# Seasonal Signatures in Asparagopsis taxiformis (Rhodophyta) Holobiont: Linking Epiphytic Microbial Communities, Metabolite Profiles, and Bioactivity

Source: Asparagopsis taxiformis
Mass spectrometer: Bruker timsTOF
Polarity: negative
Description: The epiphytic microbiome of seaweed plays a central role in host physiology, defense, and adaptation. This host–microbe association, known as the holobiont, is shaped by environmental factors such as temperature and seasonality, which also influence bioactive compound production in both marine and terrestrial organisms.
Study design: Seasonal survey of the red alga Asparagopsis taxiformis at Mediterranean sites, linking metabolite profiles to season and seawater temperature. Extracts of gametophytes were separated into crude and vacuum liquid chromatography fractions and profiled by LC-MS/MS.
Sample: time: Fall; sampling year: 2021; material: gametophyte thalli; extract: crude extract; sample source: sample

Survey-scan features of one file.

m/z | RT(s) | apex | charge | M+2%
299.875 | 44 | 2.8e3 | - | -
254.818 | 45 | 3.9e3 | - | -
113.927 | 45 | 1.5e3 | - | -
394.657 | 48 | 2.2e3 | - | -
166.015 | 48 | 1.5e3 | - | -
309.823 | 50 | 1.2e3 | - | -
122.941 | 52 | 1.8e3 | - | -
517.565 | 52 | 1.5e3 | - | -
442.642 | 55 | 1.7e3 | - | -
439.647 | 56 | 1.7e3 | - | -
338.893 | 63 | 1.8e3 | - | -
141.017 | 70 | 1.3e3 | - | -
170.885 | 75 | 1.3e3 | - | -
337.740 | 79 | 2.5e3 | - | -
531.629 | 80 | 3.4e3 | - | -
404.725 | 87 | 2.7e3 | - | -
122.941 | 89 | 2.3e3 | - | -
227.831 | 89 | 1.6e3 | - | -
124.938 | 94 | 1.9e3 | - | -
312.823 | 107 | 1.6e3 | - | -
369.835 | 116 | 1.5e3 | - | -
214.835 | 120 | 1.2e3 | - | -
230.811 | 122 | 2.0e3 | - | -
172.883 | 122 | 1.9e3 | - | -
206.862 | 123 | 1.3e3 | - | -
228.813 | 125 | 1.9e3 | - | -
202.867 | 128 | 1.6e3 | - | -
204.865 | 130 | 3.2e3 | - | -
172.883 | 130 | 1.5e3 | - | -
184.924 | 130 | 1.5e3 | - | -
218.831 | 133 | 1.4e3 | - | -
250.754 | 137 | 3.4e3 | - | -
326.725 | 140 | 2.9e3 | - | -
328.723 | 143 | 3.4e3 | - | -
162.841 | 143 | 1.9e3 | - | -
158.924 | 143 | 1.8e3 | - | -
248.756 | 144 | 1.4e3 | - | -
160.843 | 146 | 3.1e3 | - | -
148.946 | 147 | 2.5e3 | - | -
122.968 | 149 | 1.1e3 | - | -
158.845 | 150 | 1.7e3 | - | -
330.721 | 151 | 1.9e3 | - | -
254.750 | 151 | 1.4e3 | - | -
278.885 | 153 | 1.3e3 | - | -
184.823 | 155 | 2.0e3 | - | -
369.835 | 155 | 1.7e3 | - | -
122.967 | 157 | 1.6e3 | - | -
158.925 | 162 | 1.7e3 | - | -
218.831 | 162 | 1.3e3 | - | -
278.885 | 169 | 1.3e3 | - | -
256.903 | 172 | 2.5e3 | - | -
194.906 | 187 | 1.1e3 | - | -
252.751 | 191 | 1.5e3 | - | -
260.893 | 192 | 1.4e3 | - | -
328.879 | 200 | 1.1e3 | - | -
369.835 | 201 | 1.8e3 | - | -
194.906 | 212 | 1.5e3 | - | -
141.017 | 214 | 3.1e3 | - | -
246.929 | 216 | 1.6e3 | - | -
260.892 | 216 | 1.6e3 | - | -
198.870 | 218 | 1.2e3 | - | -
138.936 | 222 | 1.5e3 | - | -
226.831 | 222 | 1.2e3 | - | -
162.960 | 225 | 1.1e3 | - | -
198.918 | 227 | 1.9e3 | - | -
252.752 | 227 | 1.4e3 | - | -
394.851 | 234 | 1.3e3 | - | -
274.821 | 236 | 1.9e3 | - | -
222.915 | 236 | 1.9e3 | - | -
226.831 | 237 | 1.3e3 | - | -
204.946 | 238 | 2.0e3 | - | -
260.892 | 238 | 1.3e3 | - | -
220.900 | 238 | 1.1e3 | - | -
372.823 | 241 | 2.9e3 | - | -
264.908 | 243 | 1.4e3 | - | -
138.936 | 250 | 1.6e3 | - | -
118.891 | 251 | 3.6e3 | - | -
224.916 | 256 | 1.3e3 | - | -
420.187 | 258 | 3.0e3 | - | -
235.082 | 260 | 2.9e3 | - | -
252.752 | 260 | 1.4e3 | - | -
204.913 | 260 | 1.3e3 | - | -
230.811 | 260 | 1.2e3 | - | -
250.754 | 267 | 1.5e3 | - | -
279.072 | 268 | 2.4e3 | - | -
512.585 | 271 | 1.8e3 | - | -
510.587 | 272 | 3.9e3 | - | -
288.768 | 273 | 2.0e3 | - | -
506.591 | 273 | 2.0e3 | - | -
244.906 | 278 | 1.2e3 | - | -
310.878 | 281 | 1.0e3 | - | -
304.932 | 282 | 2.7e3 | - | -
224.916 | 282 | 1.4e3 | - | -
179.035 | 284 | 1.4e3 | - | -
253.093 | 286 | 1.4e3 | - | -
242.176 | 288 | 3.9e3 | - | -
288.883 | 290 | 1.7e3 | - | -
284.815 | 295 | 2.8e3 | - | -
192.947 | 295 | 1.6e3 | - | -
410.855 | 295 | 1.2e3 | - | -
454.628 | 297 | 2.7e3 | - | -
450.632 | 298 | 3.1e3 | - | -
204.946 | 298 | 2.1e3 | - | -
380.714 | 298 | 1.8e3 | - | -
440.861 | 298 | 1.3e3 | - | -
136.878 | 298 | 1.2e3 | - | -
328.880 | 299 | 1.2e3 | - | -
286.812 | 301 | 2.8e3 | - | -
178.051 | 301 | 2.3e3 | - | -
181.135 | 303 | 3.8e3 | - | -
402.834 | 304 | 2.7e3 | - | -
460.634 | 308 | 3.5e3 | - | -
462.633 | 308 | 2.3e3 | - | -
458.636 | 308 | 2.1e3 | - | -
190.051 | 309 | 3.4e3 | - | -
299.045 | 309 | 2.0e3 | - | -
182.989 | 309 | 1.6e3 | - | -
253.093 | 309 | 1.3e3 | - | -
332.718 | 310 | 1.9e3 | - | -
238.885 | 310 | 1.3e3 | - | -
138.940 | 311 | 1.4e3 | - | -
346.738 | 311 | 1.3e3 | - | -
356.750 | 312 | 2.8e3 | - | -
278.821 | 312 | 2.1e3 | - | -
348.736 | 313 | 1.3e3 | - | -
261.060 | 317 | 2.9e3 | - | -
320.773 | 317 | 1.8e3 | - | -
136.878 | 317 | 1.2e3 | - | -
333.146 | 319 | 2.9e3 | - | -
241.076 | 319 | 1.7e3 | - | -
310.877 | 319 | 1.0e3 | - | -
315.135 | 320 | 2.2e3 | - | -
460.586 | 321 | 3.2e3 | - | -
458.588 | 321 | 3.1e3 | - | -
301.052 | 321 | 1.5e3 | - | -
288.809 | 323 | 3.5e3 | - | -
392.776 | 323 | 2.9e3 | - | -
221.067 | 323 | 2.8e3 | - | -
514.682 | 323 | 1.2e3 | - | -
394.773 | 324 | 2.4e3 | - | -
536.548 | 324 | 2.1e3 | - | -
542.541 | 324 | 2.0e3 | - | -
512.683 | 324 | 1.8e3 | - | -
498.126 | 325 | 3.5e3 | - | -
500.123 | 325 | 3.1e3 | - | -
546.111 | 325 | 2.7e3 | - | -
480.174 | 326 | 2.1e3 | - | -
362.783 | 329 | 3.2e3 | - | -
355.150 | 329 | 2.8e3 | - | -
360.786 | 329 | 2.4e3 | - | -
364.780 | 329 | 1.7e3 | - | -
644.507 | 330 | 1.6e3 | - | -
642.508 | 331 | 2.2e3 | - | -
144.965 | 331 | 1.7e3 | - | -
347.125 | 333 | 1.9e3 | - | -
136.877 | 333 | 1.5e3 | - | -
640.509 | 333 | 1.5e3 | - | -
309.171 | 334 | 2.6e3 | - | -
221.085 | 335 | 1.7e3 | - | -
500.684 | 336 | 1.9e3 | - | -
166.957 | 337 | 1.3e3 | - | -
222.915 | 338 | 1.6e3 | - | -
357.993 | 339 | 3.2e3 | - | -
359.991 | 339 | 2.9e3 | - | -
448.685 | 339 | 2.4e3 | - | -
368.677 | 339 | 1.9e3 | - | -
310.878 | 339 | 1.6e3 | - | -
334.869 | 340 | 3.5e3 | - | -
458.786 | 340 | 3.2e3 | - | -
462.781 | 340 | 2.5e3 | - | -
292.876 | 340 | 1.3e3 | - | -
492.634 | 341 | 3.4e3 | - | -
240.904 | 341 | 1.4e3 | - | -
238.908 | 341 | 1.4e3 | - | -
138.875 | 342 | 1.8e3 | - | -
117.929 | 342 | 1.6e3 | - | -
312.914 | 344 | 3.1e3 | - | -
162.960 | 346 | 2.2e3 | - | -
528.680 | 347 | 2.7e3 | - | -
376.669 | 348 | 1.7e3 | - | -
547.721 | 349 | 3.6e3 | - | -
543.726 | 349 | 3.3e3 | - | -
468.657 | 349 | 2.4e3 | - | -
184.864 | 349 | 1.2e3 | - | -
376.709 | 351 | 1.4e3 | - | -
720.417 | 353 | 2.1e3 | - | -
722.417 | 353 | 2.0e3 | - | -
222.915 | 353 | 1.2e3 | - | -
365.233 | 354 | 1.9e3 | - | -
374.711 | 355 | 2.0e3 | - | -
144.965 | 355 | 1.6e3 | - | -
350.871 | 355 | 1.6e3 | - | -
244.906 | 357 | 1.8e3 | - | -
138.940 | 359 | 1.9e3 | - | -
482.646 | 361 | 3.9e3 | - | -
278.821 | 361 | 3.7e3 | - | -
316.876 | 361 | 3.4e3 | - | -
280.818 | 361 | 2.6e3 | - | -
276.823 | 361 | 1.8e3 | - | -
416.841 | 361 | 1.3e3 | - | -
314.879 | 364 | 3.1e3 | - | -
242.844 | 364 | 2.5e3 | - | -
318.874 | 364 | 1.9e3 | - | -
380.714 | 365 | 1.6e3 | - | -
400.868 | 366 | 3.8e3 | - | -
372.713 | 366 | 3.5e3 | - | -
440.860 | 366 | 1.7e3 | - | -
218.931 | 368 | 3.2e3 | - | -
140.978 | 368 | 2.6e3 | - | -
209.155 | 368 | 1.8e3 | - | -
732.939 | 369 | 1.9e3 | - | -
250.754 | 369 | 1.3e3 | - | -
622.487 | 370 | 3.8e3 | - | -
616.493 | 370 | 3.8e3 | - | -
412.668 | 370 | 3.0e3 | - | -
100.986 | 370 | 2.2e3 | - | -
410.670 | 370 | 2.1e3 | - | -
414.665 | 370 | 2.0e3 | - | -
367.249 | 371 | 2.0e3 | - | -
416.811 | 371 | 1.3e3 | - | -
164.899 | 371 | 1.3e3 | - | -
180.827 | 372 | 3.3e3 | - | -
414.813 | 372 | 1.7e3 | - | -
118.911 | 372 | 1.3e3 | - | -
570.505 | 373 | 3.7e3 | - | -
184.823 | 373 | 3.1e3 | - | -
568.506 | 373 | 1.6e3 | - | -
574.501 | 374 | 3.8e3 | - | -
352.212 | 376 | 3.1e3 | - | -
440.860 | 376 | 1.8e3 | - | -
184.864 | 377 | 1.7e3 | - | -
638.988 | 379 | 2.1e3 | - | -
204.913 | 380 | 2.5e3 | - | -
218.831 | 381 | 1.2e3 | - | -
136.877 | 384 | 1.3e3 | - | -
241.217 | 388 | 3.0e3 | - | -
589.032 | 388 | 2.8e3 | - | -
166.957 | 388 | 1.4e3 | - | -
596.574 | 390 | 2.1e3 | - | -
640.524 | 391 | 1.7e3 | - | -
188.905 | 392 | 2.0e3 | - | -
271.228 | 395 | 1.9e3 | - | -
622.993 | 398 | 2.1e3 | - | -
145.051 | 399 | 3.5e3 | - | -
431.171 | 399 | 3.1e3 | - | -
513.078 | 399 | 3.0e3 | - | -
337.146 | 399 | 2.1e3 | - | -
465.092 | 399 | 2.0e3 | - | -
467.090 | 399 | 2.0e3 | - | -
443.110 | 399 | 1.3e3 | - | -
426.665 | 402 | 3.5e3 | - | -
586.518 | 402 | 3.2e3 | - | -
162.841 | 402 | 3.1e3 | - | -
344.759 | 402 | 2.8e3 | - | -
346.757 | 402 | 2.8e3 | - | -
158.845 | 402 | 2.7e3 | - | -
553.269 | 405 | 1.8e3 | - | -
180.827 | 407 | 1.5e3 | - | -
767.407 | 408 | 3.8e3 | - | -
591.047 | 409 | 2.1e3 | - | -
878.817 | 409 | 1.2e3 | - | -
286.740 | 410 | 2.4e3 | - | -
184.863 | 410 | 1.2e3 | - | -
323.223 | 413 | 2.7e3 | - | -
314.874 | 413 | 1.9e3 | - | -
622.992 | 413 | 1.7e3 | - | -
312.877 | 413 | 1.2e3 | - | -
457.125 | 414 | 3.7e3 | - | -
435.143 | 414 | 2.7e3 | - | -
704.917 | 414 | 2.4e3 | - | -
702.918 | 414 | 2.0e3 | - | -
288.836 | 415 | 2.9e3 | - | -
284.840 | 415 | 2.8e3 | - | -
258.844 | 415 | 2.2e3 | - | -
523.097 | 415 | 1.6e3 | - | -
293.212 | 417 | 2.1e3 | - | -
365.164 | 419 | 1.9e3 | - | -
763.140 | 419 | 1.9e3 | - | -
659.268 | 420 | 3.2e3 | - | -
705.211 | 420 | 2.6e3 | - | -
878.816 | 420 | 1.8e3 | - | -
316.871 | 420 | 1.7e3 | - | -
515.782 | 420 | 1.4e3 | - | -
297.244 | 422 | 2.4e3 | - | -
319.228 | 422 | 2.2e3 | - | -
464.729 | 424 | 3.3e3 | - | -
382.805 | 424 | 1.9e3 | - | -
620.672 | 427 | 2.9e3 | - | -
228.813 | 427 | 2.0e3 | - | -
832.828 | 427 | 1.8e3 | - | -
618.675 | 428 | 3.9e3 | - | -
751.358 | 428 | 2.5e3 | - | -
531.317 | 428 | 2.3e3 | - | -
616.676 | 428 | 2.2e3 | - | -
230.811 | 428 | 1.5e3 | - | -
449.159 | 429 | 2.1e3 | - | -
671.296 | 429 | 1.6e3 | - | -
485.834 | 430 | 3.0e3 | - | -
471.141 | 430 | 2.5e3 | - | -
334.896 | 431 | 1.7e3 | - | -
124.924 | 431 | 1.5e3 | - | -
714.929 | 433 | 3.2e3 | - | -
328.881 | 433 | 1.7e3 | - | -
440.810 | 435 | 1.7e3 | - | -
574.724 | 435 | 1.4e3 | - | -
242.790 | 435 | 1.4e3 | - | -
128.933 | 436 | 3.2e3 | - | -
295.228 | 436 | 2.3e3 | - | -
319.231 | 436 | 2.2e3 | - | -
509.288 | 436 | 1.6e3 | - | -
415.225 | 437 | 2.0e3 | - | -
518.739 | 437 | 1.7e3 | - | -
240.792 | 437 | 1.3e3 | - | -
249.186 | 438 | 3.8e3 | - | -
520.737 | 438 | 2.2e3 | - | -
499.318 | 438 | 2.1e3 | - | -
559.087 | 439 | 3.1e3 | - | -
294.904 | 439 | 2.1e3 | - | -
182.825 | 439 | 2.0e3 | - | -
522.734 | 439 | 1.6e3 | - | -
460.716 | 440 | 3.3e3 | - | -
458.718 | 441 | 2.7e3 | - | -
518.723 | 441 | 2.7e3 | - | -
463.291 | 441 | 2.6e3 | - | -
462.714 | 441 | 2.2e3 | - | -
516.725 | 441 | 1.8e3 | - | -
781.286 | 443 | 3.0e3 | - | -
438.813 | 443 | 1.8e3 | - | -
529.798 | 443 | 1.8e3 | - | -
379.193 | 444 | 2.6e3 | - | -
752.920 | 444 | 1.6e3 | - | -
683.331 | 446 | 2.6e3 | - | -
299.259 | 447 | 2.9e3 | - | -
598.995 | 447 | 2.8e3 | - | -
523.312 | 447 | 1.9e3 | - | -
653.304 | 448 | 2.9e3 | - | -
785.372 | 448 | 2.0e3 | - | -
602.345 | 448 | 1.2e3 | - | -
599.039 | 449 | 3.4e3 | - | -
706.926 | 449 | 1.7e3 | - | -
287.223 | 449 | 1.4e3 | - | -
628.543 | 450 | 2.4e3 | - | -
688.922 | 450 | 2.1e3 | - | -
734.911 | 450 | 2.0e3 | - | -
394.791 | 450 | 2.0e3 | - | -
447.140 | 450 | 1.9e3 | - | -
686.925 | 450 | 1.7e3 | - | -
628.980 | 450 | 1.7e3 | - | -
630.540 | 451 | 3.0e3 | - | -
657.385 | 451 | 2.2e3 | - | -
632.538 | 451 | 2.1e3 | - | -
764.921 | 451 | 1.9e3 | - | -
334.896 | 451 | 1.2e3 | - | -
799.388 | 452 | 3.9e3 | 1 | -
396.789 | 452 | 2.1e3 | - | -
351.254 | 452 | 2.0e3 | - | -
501.391 | 452 | 1.6e3 | - | -
719.369 | 453 | 3.2e3 | - | -
144.965 | 453 | 1.6e3 | - | -
716.944 | 455 | 3.7e3 | - | -
452.278 | 456 | 3.6e3 | - | -
701.298 | 456 | 3.0e3 | - | -
478.294 | 460 | 3.1e3 | - | -
621.221 | 460 | 1.5e3 | - | -
799.373 | 463 | 2.8e3 | - | -
540.330 | 463 | 2.4e3 | - | -
543.813 | 463 | 2.3e3 | - | -
718.314 | 463 | 1.1e3 | - | -
321.210 | 464 | 3.1e3 | - | -
240.792 | 464 | 1.9e3 | - | -
764.219 | 465 | 1.4e3 | - | -
290.776 | 466 | 3.4e3 | - | -
368.317 | 466 | 3.1e3 | - | -
896.782 | 466 | 2.6e3 | - | -
898.781 | 466 | 2.2e3 | - | -
515.062 | 466 | 2.1e3 | - | -
850.794 | 466 | 2.0e3 | - | -
611.011 | 469 | 2.9e3 | - | -
263.165 | 469 | 2.8e3 | - | -
471.756 | 469 | 2.6e3 | - | -
184.864 | 470 | 1.4e3 | - | -
566.346 | 471 | 3.3e3 | - | -
811.432 | 471 | 2.1e3 | - | -
751.413 | 471 | 2.0e3 | - | -
299.259 | 471 | 1.6e3 | - | -
736.925 | 472 | 2.2e3 | - | -
517.284 | 472 | 1.9e3 | - | -
646.987 | 472 | 1.4e3 | - | -
692.936 | 473 | 2.6e3 | - | -
690.937 | 473 | 2.5e3 | - | -
694.934 | 473 | 2.2e3 | - | -
644.990 | 473 | 1.9e3 | - | -
708.940 | 473 | 1.2e3 | - | -
242.790 | 474 | 2.1e3 | - | -
617.354 | 477 | 2.6e3 | - | -
573.325 | 479 | 3.5e3 | - | -
367.162 | 481 | 1.3e3 | - | -
557.830 | 483 | 2.1e3 | - | -
383.175 | 483 | 2.0e3 | - | -
485.772 | 486 | 3.2e3 | - | -
